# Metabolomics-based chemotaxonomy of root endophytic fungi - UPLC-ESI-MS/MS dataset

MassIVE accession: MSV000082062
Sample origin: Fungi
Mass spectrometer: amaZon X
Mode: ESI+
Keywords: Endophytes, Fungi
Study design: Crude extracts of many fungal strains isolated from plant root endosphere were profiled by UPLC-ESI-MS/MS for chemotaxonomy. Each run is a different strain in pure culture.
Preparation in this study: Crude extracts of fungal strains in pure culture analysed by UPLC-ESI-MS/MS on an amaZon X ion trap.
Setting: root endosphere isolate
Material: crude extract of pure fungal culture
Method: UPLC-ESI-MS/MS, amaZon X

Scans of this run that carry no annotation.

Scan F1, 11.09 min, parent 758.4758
**large** 338.874, 355.043, 433.007, 490.986, 568.221, 575.385, 576.197, 577.331, 578.429, 633.219, 655.175, 656.942, 675.200, 722.404, 725.130, 738.458, 739.246, 739.454, 739.640, 740.228, 740.599, 741.375

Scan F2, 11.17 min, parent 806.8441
**small** 265.959, 267.010, 283.997, 384.991, 386.033, 401.974, 402.967, 546.154, 547.106, 563.122, 647.210, 658.285
**large** 384.011, 545.122, 645.221, 646.214

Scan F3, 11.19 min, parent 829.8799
**small** 243.995, 245.034, 261.996, 262.970, 362.043, 494.963, 522.770, 523.089, 524.005, 540.538, 541.086, 541.714, 542.037, 624.292, 756.324, 766.313, 783.342, 786.374, 806.728, 810.362
**large** 784.340, 785.294

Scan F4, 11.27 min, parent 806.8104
**small** 265.984, 266.945, 283.963, 384.995, 386.028, 401.975, 546.086, 547.131, 591.237, 592.217, 613.234, 647.233, 673.230, 723.090, 786.604, 787.392, 789.235, 790.414
**large** 383.984, 545.135, 645.234, 646.214

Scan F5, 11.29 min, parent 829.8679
**small** 243.933, 261.957, 523.060, 541.022, 681.259, 727.224, 728.265, 748.288, 756.233, 783.306, 783.656, 784.910, 786.071, 786.324, 798.392, 810.472, 811.240, 812.295, 813.495, 814.954
**large** 784.323, 785.319

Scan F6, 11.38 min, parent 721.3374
**small** 465.965, 472.089, 526.211, 533.994, 542.116, 548.140, 574.074, 617.120, 635.090, 636.121, 639.150, 676.370, 687.152, 689.210, 701.249, 702.269, 703.196
**large** 525.159, 575.109, 618.137, 619.112, 620.151

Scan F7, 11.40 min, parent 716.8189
**small** 246.939, 403.960, 414.923, 415.991, 418.959, 424.961, 504.060, 575.385, 613.147, 631.098, 635.058, 641.209, 655.385, 672.279, 685.147, 686.252, 698.242, 698.619, 699.369
**large** 503.108, 597.174, 697.327

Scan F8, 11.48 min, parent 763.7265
**small** 427.005, 509.024, 533.196, 539.194, 551.045, 576.112, 595.174, 635.207, 661.175, 662.089, 681.280, 719.240, 719.407, 720.252, 727.301, 747.299
**large** 593.205, 594.183, 679.216, 680.271, 745.289, 746.278

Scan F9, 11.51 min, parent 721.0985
**small** 308.897, 344.090, 460.969, 535.082, 541.037, 573.032, 595.254, 617.160, 618.143, 623.272, 641.908, 642.233, 686.202, 701.245, 703.470
**large** 619.193, 620.140, 638.182, 639.195, 701.488, 702.629, 703.208

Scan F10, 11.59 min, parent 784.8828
**large** 455.051, 527.253, 559.150, 561.211, 583.182, 615.249, 617.358, 621.316, 663.400, 664.492, 681.246, 683.146, 684.206, 701.276, 734.366, 741.142, 741.384, 749.525, 765.333, 766.412, 767.309, 768.640

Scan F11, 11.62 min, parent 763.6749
**small** 351.028, 404.822, 455.072, 499.286, 509.185, 575.208, 594.091, 594.297, 661.211, 680.244, 680.798, 681.245, 685.162, 719.205, 721.434, 726.379, 747.162
**large** 593.233, 679.220, 745.296, 746.317, 747.385

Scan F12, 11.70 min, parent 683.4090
**small** 282.162, 314.971, 346.928, 354.102, 356.960, 372.965, 389.121, 513.100, 539.023, 540.020, 557.068, 600.118, 601.183, 630.774, 639.154, 663.547, 665.210, 666.218, 667.288
**large** 353.085, 599.123, 666.634

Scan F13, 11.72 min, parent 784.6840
**small** 354.086, 559.112, 566.082, 613.260, 655.316, 683.358, 693.269, 699.321, 738.315, 752.448, 768.270
**large** 353.105, 451.152, 452.103, 453.181, 701.357, 741.326, 764.936, 765.317, 766.254, 766.456, 767.311

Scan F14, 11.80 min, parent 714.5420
**small** 297.022, 405.928, 444.116, 491.004, 603.429, 631.074, 631.928, 633.241, 634.320, 641.310, 677.497, 679.518, 682.245, 683.112, 694.822, 695.313, 695.577, 696.909, 697.459, 698.291
**large** 640.284, 696.407

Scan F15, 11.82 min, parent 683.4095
**small** 314.936, 333.825, 346.962, 354.979, 373.913, 471.009, 512.824, 514.094, 539.147, 557.032, 600.116, 648.633, 652.097, 664.565, 666.193, 667.240
**large** 332.937, 372.962, 513.116, 599.091, 665.224, 666.590

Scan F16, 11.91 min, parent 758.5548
**small** 244.990, 575.068, 673.185, 678.307, 679.024, 742.511
**large** 397.960, 532.299, 552.149, 554.940, 556.992, 605.716, 676.293, 693.293, 697.332, 710.780, 725.128, 738.437, 739.144, 739.566, 740.408, 741.234

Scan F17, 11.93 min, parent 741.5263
**small** 314.867, 320.948, 558.240, 598.339, 705.273, 708.473, 721.495, 724.288
**large** 454.910, 539.071, 540.114, 543.214, 573.005, 599.425, 657.222, 658.144, 659.149, 696.207, 697.318, 699.219, 722.437, 723.275

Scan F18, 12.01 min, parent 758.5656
**small** 676.197, 684.336, 713.510, 717.991
**large** 393.173, 426.662, 433.247, 504.336, 533.125, 580.118, 589.282, 633.312, 655.236, 656.911, 674.829, 675.245, 713.220, 715.384, 723.328, 739.484, 740.335, 741.444

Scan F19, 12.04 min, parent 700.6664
**small** 388.954, 457.062, 487.053, 503.076, 548.553, 599.557, 616.971, 620.022, 621.361, 664.491, 664.695, 665.533, 672.570, 680.510, 680.834, 682.119, 683.079, 683.584, 683.762
**large** 681.304, 681.620, 682.569

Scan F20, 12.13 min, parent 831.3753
**small** 431.935, 432.104, 535.006, 574.106, 576.111, 645.270, 659.224, 717.248, 745.294, 746.200, 785.305, 786.358, 798.397, 811.343, 812.278, 813.456, 814.227
**large** 430.976, 503.032, 573.197, 575.176, 801.328

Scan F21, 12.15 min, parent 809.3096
**small** 290.981, 326.914, 341.048, 366.849, 394.911, 396.109, 450.979, 517.220, 533.067, 624.404, 671.487, 727.266, 742.028, 752.566, 773.540, 790.320
**large** 535.083, 536.151, 670.442, 789.346, 791.366, 807.541

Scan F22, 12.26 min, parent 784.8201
**small** 378.980, 503.094, 511.315, 528.523, 551.372, 624.312, 701.389, 702.190, 722.473, 740.550, 741.236, 767.520
**large** 309.016, 371.304, 573.215, 604.278, 700.203, 725.149, 739.392, 765.393, 766.445, 767.310

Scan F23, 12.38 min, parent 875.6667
**small** 468.982, 523.119, 524.111, 567.231, 706.386, 707.226, 763.344, 793.291, 803.378, 804.353, 829.346, 859.394
**large** 607.240, 608.205, 705.276, 791.292, 792.312, 831.358, 847.389, 848.379, 857.384, 858.346

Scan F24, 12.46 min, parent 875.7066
**small** 449.099, 523.123, 651.285, 663.258, 706.255, 764.296, 793.288, 803.403, 829.416, 831.333, 832.350, 833.413, 856.422, 859.429
**large** 607.247, 705.329, 791.286, 792.327, 847.425, 848.359, 857.365, 858.365

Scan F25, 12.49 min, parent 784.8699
**small** 489.087, 539.167, 623.205, 624.296, 702.316, 737.296, 741.389
**large** 415.000, 433.018, 561.154, 613.314, 615.191, 625.292, 699.359, 700.447, 701.376, 739.372, 740.252, 765.385, 766.329, 767.334, 768.314

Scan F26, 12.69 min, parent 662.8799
**small** 336.928, 379.134, 382.171, 427.335, 436.195, 496.078, 517.183, 535.181, 536.189, 537.197, 550.075, 551.191, 580.150, 607.142, 607.354, 608.355, 619.366, 626.054, 646.217, 661.248
**large** 380.126, 381.135

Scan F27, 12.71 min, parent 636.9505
**small** 253.897, 266.959, 306.835, 318.906, 353.928, 379.061, 381.205, 382.142, 402.928, 465.170, 490.974, 532.366, 534.181, 553.143, 554.804, 593.060, 599.304, 603.105, 617.413, 618.259, 619.362
**large** 380.143

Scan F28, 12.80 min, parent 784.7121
**small** 406.084, 489.039, 541.235, 563.085, 608.492, 614.128, 622.328, 626.278, 699.483, 735.358, 739.346, 740.209, 750.429, 766.474
**large** 341.081, 613.245, 622.804, 625.229, 740.482, 748.636, 765.376, 768.348

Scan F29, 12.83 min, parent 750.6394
**small** 280.196, 350.897, 472.809, 496.407, 507.158, 524.053, 525.125, 567.195, 571.281, 588.357, 589.570, 665.273, 705.356, 709.422, 731.323, 732.438, 733.407, 734.376
**large** 341.154, 570.406, 709.263, 710.356

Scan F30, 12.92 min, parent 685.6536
**small** 188.865, 282.138, 391.050, 405.079, 459.118, 502.944, 515.234, 517.025, 517.995, 597.414, 618.675, 621.171, 630.569, 632.589, 648.614, 649.581, 667.257, 667.820, 668.545, 670.354
**large** 666.617, 667.567

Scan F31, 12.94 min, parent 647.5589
**small** 234.867, 272.928, 290.956, 308.147, 328.959, 347.001, 366.920, 386.057, 403.055, 442.104, 479.158, 565.356, 566.080, 592.203, 613.308, 628.240, 629.353, 630.271, 645.521
**large** 385.054, 441.082, 591.278

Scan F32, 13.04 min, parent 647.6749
**small** 216.881, 234.859, 272.917, 290.881, 301.022, 329.055, 346.962, 385.985, 403.152, 442.061, 463.085, 565.017, 566.191, 591.391, 613.359, 628.416, 629.410, 630.268
**large** 385.073, 441.104, 591.217, 592.289

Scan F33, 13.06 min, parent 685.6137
**small** 282.118, 283.229, 300.036, 384.164, 385.240, 431.041, 487.319, 513.313, 515.189, 557.209, 597.329, 602.190, 630.607, 631.575, 632.534, 648.659, 649.622, 650.555, 669.412
**large** 666.631, 667.601, 668.631

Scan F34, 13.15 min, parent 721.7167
**small** 310.956, 338.836, 386.147, 473.272, 497.087, 503.652, 553.272, 691.252
**large** 310.008, 397.176, 451.113, 519.217, 531.159, 537.291, 538.147, 539.189, 599.209, 605.126, 637.286, 689.339, 702.513, 703.317

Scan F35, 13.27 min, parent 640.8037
**small** 283.317, 343.084, 358.840, 359.090, 383.085, 410.962, 419.053, 457.209, 587.369, 596.335, 605.383
**large** 256.990, 283.030, 284.209, 527.210, 553.210, 559.210, 584.116, 609.180, 621.457, 622.318, 624.459

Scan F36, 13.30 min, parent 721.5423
**small** 365.027, 691.313, 704.253
**large** 390.942, 397.042, 497.172, 501.328, 520.028, 521.161, 537.238, 538.251, 539.272, 606.261, 614.524, 622.737, 638.407, 677.460, 689.303, 702.449, 703.322, 703.587, 719.549

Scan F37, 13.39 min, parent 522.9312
**small** 234.897, 268.103, 271.192, 283.178, 296.115, 299.153, 300.273, 311.167, 376.959, 439.082, 486.991, 505.115
**large** 270.152, 298.222

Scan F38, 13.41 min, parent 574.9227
**small** 259.088, 276.153, 277.180, 278.204, 280.141, 281.144, 298.171, 322.078, 336.014, 354.153, 376.163, 394.048, 395.190, 510.334, 526.441, 527.412, 539.411, 540.414, 558.458
**large** 538.437, 556.418, 557.389

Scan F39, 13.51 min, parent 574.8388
**small** 259.088, 276.114, 277.129, 278.120, 280.142, 281.104, 294.151, 322.176, 340.163, 376.096, 394.191, 395.141, 510.397, 526.420, 539.373, 540.391, 544.429, 558.451, 573.311
**large** 538.381, 556.374, 557.390

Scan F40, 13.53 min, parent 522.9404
**small** 225.020, 268.053, 271.178, 299.147, 301.177, 339.052, 405.236, 445.146, 480.085, 504.016
**large** 270.155, 298.215

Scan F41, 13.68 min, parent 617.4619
**small** 208.053, 235.021, 291.114, 336.963, 338.021, 364.084, 376.116, 378.777, 417.996, 461.241, 477.241, 490.215, 492.959, 508.708, 537.088, 549.334, 571.396, 599.272, 600.365
**large** 374.866, 533.085, 615.387

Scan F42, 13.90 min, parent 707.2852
**small** 238.115, 283.107, 350.835, 423.898, 481.053, 537.398, 561.235, 624.217, 624.447, 625.053, 687.361, 690.537, 693.183
**large** 255.181, 505.992, 525.168, 607.232, 623.290, 626.311, 663.359, 691.303, 705.363

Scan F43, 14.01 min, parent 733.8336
**large** 335.147, 340.959, 384.990, 423.053, 433.991, 455.272, 476.990, 522.959, 534.116, 544.370, 549.116, 554.385, 559.397, 565.329, 568.974, 569.339, 592.209, 615.309, 653.460, 677.491, 703.398, 717.458

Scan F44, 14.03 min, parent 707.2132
**small** 255.991, 348.834, 383.203, 401.178, 407.148, 414.267, 482.177, 486.866, 521.053, 561.459, 622.272, 626.339, 645.397, 648.421, 675.453, 691.490, 693.299
**large** 607.235, 623.307, 663.378, 705.344, 705.568

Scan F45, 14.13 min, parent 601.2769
**small** 264.084, 272.022, 282.133, 316.022, 349.053, 392.022, 414.987, 420.898, 445.167, 447.116, 455.205, 504.967, 507.570, 521.040, 544.272, 599.177
**large** 308.053, 582.117, 582.522, 583.370, 584.642, 599.474

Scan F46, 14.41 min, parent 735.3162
**small** 385.092, 386.112, 503.176, 515.179, 516.207, 517.182, 518.120, 518.427, 520.203, 520.951, 534.362, 635.380, 636.359, 652.318, 655.295, 731.573, 733.584
**large** 501.161, 502.252, 519.150, 653.332, 654.260

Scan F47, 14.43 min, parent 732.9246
**small** 383.039, 386.081, 397.010, 503.178, 515.211, 517.217, 518.190, 520.246, 521.713, 533.081, 534.197, 635.416, 652.283, 652.840, 655.353, 689.492
**large** 385.059, 501.196, 502.181, 519.234, 653.311, 654.282

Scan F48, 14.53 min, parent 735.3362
**small** 314.326, 502.137, 519.109, 647.428, 652.778, 653.337, 655.352, 665.365, 701.427, 704.303
**large** 270.898, 386.303, 395.928, 520.086, 540.334, 589.585, 615.312, 654.295, 699.491, 703.459, 716.397, 733.558

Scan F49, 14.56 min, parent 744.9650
**small** 607.335, 608.307, 609.308, 664.946, 665.308, 666.352
**large** 663.421, 664.334

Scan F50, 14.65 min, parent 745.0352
**small** 607.383, 608.318, 662.772, 665.345, 675.186, 676.322, 697.209
**large** 663.419, 664.393

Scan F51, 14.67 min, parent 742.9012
**small** 551.235, 607.284, 608.263, 665.377, 675.419
**large** 663.382, 664.318

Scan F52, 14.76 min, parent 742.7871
**small** 607.309, 608.310, 663.857, 664.370
**large** 663.386

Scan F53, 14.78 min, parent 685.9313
**small** 251.084, 280.897, 340.020, 373.865, 403.710, 454.053, 517.116, 540.491, 616.313
**large** 270.867, 372.906, 419.085, 428.913, 431.084, 503.147, 546.281, 571.305, 603.318, 604.118, 641.085, 644.460, 668.548

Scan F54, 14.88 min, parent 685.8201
**large** 286.865, 328.958, 347.053, 403.998, 422.461, 429.161, 431.089, 458.991, 489.208, 505.241, 527.241, 547.209, 598.241, 603.339, 605.273, 630.463, 631.272, 639.272, 640.244, 654.303, 666.583, 667.460

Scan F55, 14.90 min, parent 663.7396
**small** 227.122, 327.022, 335.962, 347.834, 380.049, 411.022, 491.022, 495.168, 496.161, 497.146, 529.084, 551.647, 553.093, 553.303, 590.429, 601.991, 609.026, 609.388
**large** 551.182, 552.162, 607.300, 608.273

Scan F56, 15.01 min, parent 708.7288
**small** 344.960, 551.181, 552.169, 553.304, 603.179, 606.865, 607.242, 607.469, 608.296, 609.319, 625.334, 639.411, 640.240, 640.462, 641.494, 663.864, 665.286, 692.269, 692.541, 693.303
**large** 663.368, 664.365

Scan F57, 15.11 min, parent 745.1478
**small** 238.021, 347.928, 383.101, 530.178, 607.365, 608.306, 610.522, 639.491, 647.240, 661.159, 663.861, 665.281, 665.460, 667.332, 667.528, 689.303, 725.522, 726.427, 729.357, 743.308
**large** 663.296, 664.390

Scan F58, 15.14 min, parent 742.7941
**small** 430.991, 460.933, 497.022, 545.397, 551.053, 606.480, 607.297, 608.261, 609.240, 609.451, 661.271, 662.682, 663.027, 663.932, 665.331, 665.585, 674.615, 675.354, 695.428, 718.428
**large** 663.334, 664.387

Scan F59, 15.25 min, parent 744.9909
**small** 282.991, 400.803, 412.959, 448.209, 465.084, 467.740, 525.090, 531.116, 544.429, 551.303, 552.364, 605.469, 608.345, 629.430, 648.303, 663.419, 665.646, 667.261, 700.554, 728.090
**large** 664.361, 665.336

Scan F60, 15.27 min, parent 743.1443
**small** 485.116, 487.210, 585.336, 601.210, 603.428, 607.286, 608.399, 609.214, 642.054, 655.336, 657.240, 664.925, 665.275, 719.930, 720.429, 725.362, 727.464, 741.474
**large** 663.317, 664.360

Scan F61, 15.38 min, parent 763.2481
**small** 414.242, 528.773, 529.869, 531.156, 543.271, 545.310, 546.140, 546.826, 548.173, 561.297, 562.030, 663.268, 663.461, 664.343, 683.363, 685.246
**large** 413.128, 529.254, 530.230, 547.245, 681.328, 682.292

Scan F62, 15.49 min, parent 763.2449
**small** 258.897, 413.149, 538.147, 546.866, 548.523, 702.584
**large** 414.075, 499.242, 529.202, 530.176, 530.353, 547.264, 548.074, 548.353, 549.142, 681.241, 682.001, 682.321, 683.304, 684.150, 684.409, 723.397

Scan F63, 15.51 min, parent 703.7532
**large** 338.959, 353.303, 367.209, 376.147, 395.116, 396.085, 397.240, 418.963, 492.260, 494.959, 503.116, 574.710, 583.241, 587.334, 615.283, 621.230, 622.297, 623.240, 672.498, 674.522, 675.555, 686.384
